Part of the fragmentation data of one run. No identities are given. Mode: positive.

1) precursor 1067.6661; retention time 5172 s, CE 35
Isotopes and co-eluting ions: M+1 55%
**main peaks [>20%]** 521.706	534.545	574.712	576.456	677.307	679.175	710.179	762.944	781.575	826.347	836.545	843.161	918.635	986.082	1023.873	1039.485	1040.736	1041.724
**other peaks [<20%]** 494.035	503.418	678.145	699.048	926.647	948.544	1049.569

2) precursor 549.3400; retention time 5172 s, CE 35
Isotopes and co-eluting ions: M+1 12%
**main peaks [>20%]** 337.312	530.247	531.376
**other peaks [<20%]** 211.935	268.014	349.238	419.062	436.283	499.815	520.495	521.467	526.003	549.338

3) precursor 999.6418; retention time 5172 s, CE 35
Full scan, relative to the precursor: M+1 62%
**main peaks [>20%]** 636.207	834.345	835.784	933.682	964.769	972.473

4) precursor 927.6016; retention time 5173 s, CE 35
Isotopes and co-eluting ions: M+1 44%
**main peaks [>20%]** 519.837	572.685	582.424	621.514	678.789	681.345	730.027	808.544	836.123	846.449	862.572	879.470	901.203	910.609
**other peaks [<20%]** 684.415	809.328	868.432

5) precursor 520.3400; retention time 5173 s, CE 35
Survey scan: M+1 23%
**main peaks [>20%]** 184.004	502.490
**other peaks [<20%]** 166.028

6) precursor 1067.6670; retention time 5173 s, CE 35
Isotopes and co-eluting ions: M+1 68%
**main peaks [>20%]** 471.259	502.321	518.541	520.394	657.622	677.694	759.140	874.184	933.626	938.148	1002.555	1009.426	1030.286	1037.570	1039.758	1050.191
**other peaks [<20%]** 366.382	465.043	678.963	768.697	769.552	787.693	806.578	824.715	991.006

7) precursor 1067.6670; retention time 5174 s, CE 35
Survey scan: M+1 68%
**main peaks [>20%]** 709.530	753.533	780.801	976.328	1024.568	1025.412	1053.201
**other peaks [<20%]** 456.392	666.052	700.415	1047.741

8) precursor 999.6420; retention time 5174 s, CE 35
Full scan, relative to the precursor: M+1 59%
**main peaks [>20%]** 691.601	757.630	815.775	846.474	960.016

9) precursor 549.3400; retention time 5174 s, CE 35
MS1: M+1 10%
**main peaks [>20%]** 337.329	338.277	530.367	531.380
**other peaks [<20%]** 212.068	213.011	231.124	252.249	286.162	502.491	503.608	513.585	520.515	521.350

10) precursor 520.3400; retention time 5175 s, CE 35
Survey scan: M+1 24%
**main peaks [>20%]** 184.009	502.417

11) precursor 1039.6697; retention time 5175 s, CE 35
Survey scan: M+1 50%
**main peaks [>20%]** 502.482	503.472	520.341	521.307	522.424
**other peaks [<20%]** 417.955	444.434	504.493	534.133	535.342	536.291	573.205	600.230	601.716	644.361	645.239	681.573	703.330	704.319	705.339	766.717	878.273	952.786	963.758	981.677	982.426	991.828	1024.560

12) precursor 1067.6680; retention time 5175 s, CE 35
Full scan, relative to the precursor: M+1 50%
**main peaks [>20%]** 467.181	472.945	520.535	653.098	667.544	677.266	678.451	713.843	757.459	761.210	762.191	871.836	900.031	905.460	926.841	959.757	960.633	1021.243	1023.422	1035.112	1040.193	1040.860	1041.493
**other peaks [<20%]** 503.539	574.179	963.453	1004.757	1038.706

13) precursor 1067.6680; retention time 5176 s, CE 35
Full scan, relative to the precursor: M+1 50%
**main peaks [>20%]** 515.938	774.222	910.674	928.004	936.634	953.837	1039.678

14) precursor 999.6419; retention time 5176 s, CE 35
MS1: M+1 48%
**main peaks [>20%]** 597.522	739.968	774.664	868.639	918.985	956.829	970.374	982.681
**other peaks [<20%]** 319.162

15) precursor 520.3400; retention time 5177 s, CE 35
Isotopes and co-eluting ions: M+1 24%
**main peaks [>20%]** 184.007	502.417
**other peaks [<20%]** 503.044

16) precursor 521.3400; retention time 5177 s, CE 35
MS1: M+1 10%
**main peaks [>20%]** 184.023	502.395	503.536
**other peaks [<20%]** 185.066

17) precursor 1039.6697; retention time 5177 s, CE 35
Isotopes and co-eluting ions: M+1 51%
**main peaks [>20%]** 502.415	503.501	520.318	521.315	522.377
**other peaks [<20%]** 504.594	534.363	535.408	536.367	644.897	646.636	685.530	703.285	704.344	705.421	981.234	982.791	1023.260

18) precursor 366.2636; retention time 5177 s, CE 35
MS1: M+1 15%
**main peaks [>20%]** 261.221	348.406
**other peaks [<20%]** 105.950	120.950	135.006	163.124	172.093	173.028	187.146	191.200	201.186	229.855	242.155	243.193	244.044	251.083	256.075	258.158	270.254	282.290	284.217	296.288	304.202	307.257	310.129	322.118	344.810	364.211

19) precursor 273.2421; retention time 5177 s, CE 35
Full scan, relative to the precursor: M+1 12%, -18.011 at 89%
**main peaks [>20%]** 255.165
**other peaks [<20%]** 114.010	122.932	126.049	149.148	188.992	213.195	216.219	256.179

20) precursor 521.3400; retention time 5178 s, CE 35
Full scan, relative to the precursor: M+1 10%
**main peaks [>20%]** 184.085	502.415
**other peaks [<20%]** 185.040	503.475

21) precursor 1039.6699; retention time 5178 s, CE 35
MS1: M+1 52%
**main peaks [>20%]** 502.455	503.509	520.359	521.309	522.441	704.560
**other peaks [<20%]** 409.308	504.383	534.426	535.411	536.444	600.396	601.409	623.030	646.477	703.535	705.412	715.852	723.651	766.284	910.798	973.645	982.697	1023.597

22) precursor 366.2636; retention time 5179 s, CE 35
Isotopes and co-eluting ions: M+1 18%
**main peaks [>20%]** 243.192	261.183	348.379
**other peaks [<20%]** 105.976	149.150	156.066	160.938	162.887	172.933	177.140	187.049	202.032	211.844	216.107	224.017	233.005	244.096	258.193	270.184	272.119	282.335	286.294	296.282	302.228	310.310	320.246	330.253	349.384

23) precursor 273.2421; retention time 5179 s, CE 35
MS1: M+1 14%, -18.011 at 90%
**main peaks [>20%]** 255.229
**other peaks [<20%]** 126.169	143.142	157.951	181.122	198.972	213.961	226.795	235.757	245.107	249.103	263.799

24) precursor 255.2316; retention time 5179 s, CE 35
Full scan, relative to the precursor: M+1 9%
**main peaks [>20%]** 219.235	237.135
**other peaks [<20%]** 137.104	139.082	143.075	149.117	153.107	156.937	163.027	167.156	171.119	185.092	195.101	199.103	213.167

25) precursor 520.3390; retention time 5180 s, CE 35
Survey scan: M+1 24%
**main peaks [>20%]** 184.028	502.447	503.457
**other peaks [<20%]** 185.109

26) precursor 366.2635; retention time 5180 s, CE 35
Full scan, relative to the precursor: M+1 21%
**main peaks [>20%]** 243.200	261.270	348.338
**other peaks [<20%]** 106.043	135.038	149.020	163.028	173.025	177.162	186.013	216.080	219.080	242.187	244.173	256.313	258.182	263.184	272.233	279.154	283.932	285.984	296.209	302.141	310.273	312.215	330.300	349.408	357.314

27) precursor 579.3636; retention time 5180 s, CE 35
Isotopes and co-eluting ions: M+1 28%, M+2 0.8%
**main peaks [>20%]** 398.198	399.342
**other peaks [<20%]** 268.329	370.213	371.233	380.330	537.404	561.294	562.345

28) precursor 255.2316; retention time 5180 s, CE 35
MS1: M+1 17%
**main peaks [>20%]** 219.169	237.168
**other peaks [<20%]** 98.952	112.953	129.107	143.001	148.939	153.028	157.019	167.012	171.062	185.067	199.094	213.095

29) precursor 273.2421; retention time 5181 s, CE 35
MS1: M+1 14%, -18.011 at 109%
**main peaks [>20%]** 132.077	156.110	215.250	241.876	255.049	255.874
**other peaks [<20%]** 125.976

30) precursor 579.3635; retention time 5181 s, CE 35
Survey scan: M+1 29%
**main peaks [>20%]** 398.210	399.268
**other peaks [<20%]** 251.182	268.330	368.710	369.696	370.344	371.230	467.713	537.331	544.394	562.760	570.116

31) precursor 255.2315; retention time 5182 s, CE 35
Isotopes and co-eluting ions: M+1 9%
**main peaks [>20%]** 219.217	237.170
**other peaks [<20%]** 129.028	138.941	142.995	153.050	157.075	167.136	171.119	181.124	184.973	199.075	213.082

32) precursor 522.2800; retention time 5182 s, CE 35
**main peaks [>20%]** 184.001	185.017	503.387	504.452
**other peaks [<20%]** 186.046	263.212	337.386

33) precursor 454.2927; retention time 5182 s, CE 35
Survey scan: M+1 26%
**main peaks [>20%]** 436.222
**other peaks [<20%]** 363.849	393.097	408.488

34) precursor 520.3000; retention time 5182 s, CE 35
**main peaks [>20%]** 184.011	502.415

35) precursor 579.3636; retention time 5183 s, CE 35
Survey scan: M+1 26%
**main peaks [>20%]** 398.220	399.312
**other peaks [<20%]** 268.217	346.943	355.710	370.185	371.277	381.432	508.984	521.464	537.723	544.206	561.522	563.475

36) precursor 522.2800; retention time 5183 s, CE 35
**main peaks [>20%]** 184.004	503.465	504.392
**other peaks [<20%]** 185.056	186.095	263.209	337.402	417.106	502.756

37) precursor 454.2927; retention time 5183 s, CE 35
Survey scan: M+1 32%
**main peaks [>20%]** 313.275	436.197
**other peaks [<20%]** 313.879	322.996	388.267	393.204	397.463	398.437	408.421	419.162

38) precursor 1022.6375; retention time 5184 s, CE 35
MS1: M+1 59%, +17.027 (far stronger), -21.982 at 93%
**main peaks [>20%]** 394.229	526.548	554.536	564.085	572.263	663.275	667.713	685.556	778.374	890.206	934.325	936.914	1004.708
**other peaks [<20%]** 285.908	346.290	421.044	441.667	444.796	561.141	671.693	730.139	741.551	815.900	817.736	846.767

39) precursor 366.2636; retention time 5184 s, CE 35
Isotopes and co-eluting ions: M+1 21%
**main peaks [>20%]** 262.264	349.427
**other peaks [<20%]** 105.902	124.015	136.067	164.064	166.129	173.981	177.148	203.245	215.813	218.178	219.098	253.213	258.062	259.303	278.782	280.235	284.147	287.134	294.914	310.199	323.330	324.070	326.145	339.207	348.723	350.341

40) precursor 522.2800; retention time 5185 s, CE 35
**main peaks [>20%]** 184.026	503.426	504.380
**other peaks [<20%]** 185.015	186.067	263.299	337.264	417.162

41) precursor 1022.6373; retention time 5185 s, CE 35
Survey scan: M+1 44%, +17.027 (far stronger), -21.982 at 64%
**main peaks [>20%]** 526.430	564.044	572.367	663.463	665.545	685.501	686.331	880.810	889.887	891.114	960.682	978.149	978.877	990.438	1004.533
**other peaks [<20%]** 441.537	451.523	540.682	554.638	614.962	790.231	797.242	800.102	806.326	863.602	876.445	923.327	999.120

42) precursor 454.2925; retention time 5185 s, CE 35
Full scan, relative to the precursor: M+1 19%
**main peaks [>20%]** 313.262	436.189
**other peaks [<20%]** 383.304	393.262	408.386	437.309

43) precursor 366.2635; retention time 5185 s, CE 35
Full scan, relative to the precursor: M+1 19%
**main peaks [>20%]** 244.275	261.180	262.226
**other peaks [<20%]** 105.980	141.136	164.082	194.216	207.114	216.186	231.088	242.873	254.167	271.331	279.286	280.326	282.100	284.227	285.203	287.309	297.079	310.064	311.004	319.251	321.254	325.812	331.176	335.002	350.286

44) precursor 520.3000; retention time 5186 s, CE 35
**main peaks [>20%]** 183.996	502.485

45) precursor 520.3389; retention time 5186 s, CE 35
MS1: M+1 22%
**main peaks [>20%]** 183.989	184.991	503.587	504.371
**other peaks [<20%]** 186.145	258.267	337.322	417.264	502.444

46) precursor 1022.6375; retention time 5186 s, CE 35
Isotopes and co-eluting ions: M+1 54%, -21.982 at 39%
**main peaks [>20%]** 564.238	606.280	663.176	685.413	778.200	882.361	889.827	935.404	963.675	978.930	1004.641	1005.875
**other peaks [<20%]** 338.073	394.432	455.448	486.339	588.539	679.294	680.653	761.339	780.090	890.455	891.176	891.810	925.811	956.713	960.972	1003.740

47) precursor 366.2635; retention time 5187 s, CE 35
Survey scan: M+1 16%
**main peaks [>20%]** 244.094	262.322	349.307
**other peaks [<20%]** 105.901	106.877	113.150	147.058	164.200	172.075	174.856	228.988	231.053	245.296	246.232	259.124	279.105	284.269	285.223	287.061	296.162	297.281	307.194	326.197	331.370	332.335	348.121	350.200	358.681

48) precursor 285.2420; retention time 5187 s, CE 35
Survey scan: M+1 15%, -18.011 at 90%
**main peaks [>20%]** 249.015	267.147
**other peaks [<20%]** 160.949	183.227	201.168	225.118	227.140	231.266	241.243	270.220

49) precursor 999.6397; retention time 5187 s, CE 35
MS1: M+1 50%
**main peaks [>20%]** 407.947	571.203	589.191	634.049	681.050	720.610	721.534	743.458	768.965	806.703	829.510	869.201	890.622	927.647	953.233	955.266	981.631	992.059
**other peaks [<20%]** 529.132	834.463	898.852	906.470	982.477

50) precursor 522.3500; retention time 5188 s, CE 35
**main peaks [>20%]** 184.074	503.841	504.511
**other peaks [<20%]** 185.019	186.004	263.231	337.401	417.185

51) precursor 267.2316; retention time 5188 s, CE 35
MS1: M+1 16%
**main peaks [>20%]** 231.284	249.273
**other peaks [<20%]** 110.984	135.142	137.134	149.038	151.098	153.066	155.144	156.932	165.063	169.013	171.073	179.059	183.090	185.038	193.056	197.031	207.086	211.125	236.107

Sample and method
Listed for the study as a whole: food metagenome, blank sample
Mass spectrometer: LTQ-FT (Thermo Fisher Scientific)
Run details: food: Natto; organism: food metagenome
Project: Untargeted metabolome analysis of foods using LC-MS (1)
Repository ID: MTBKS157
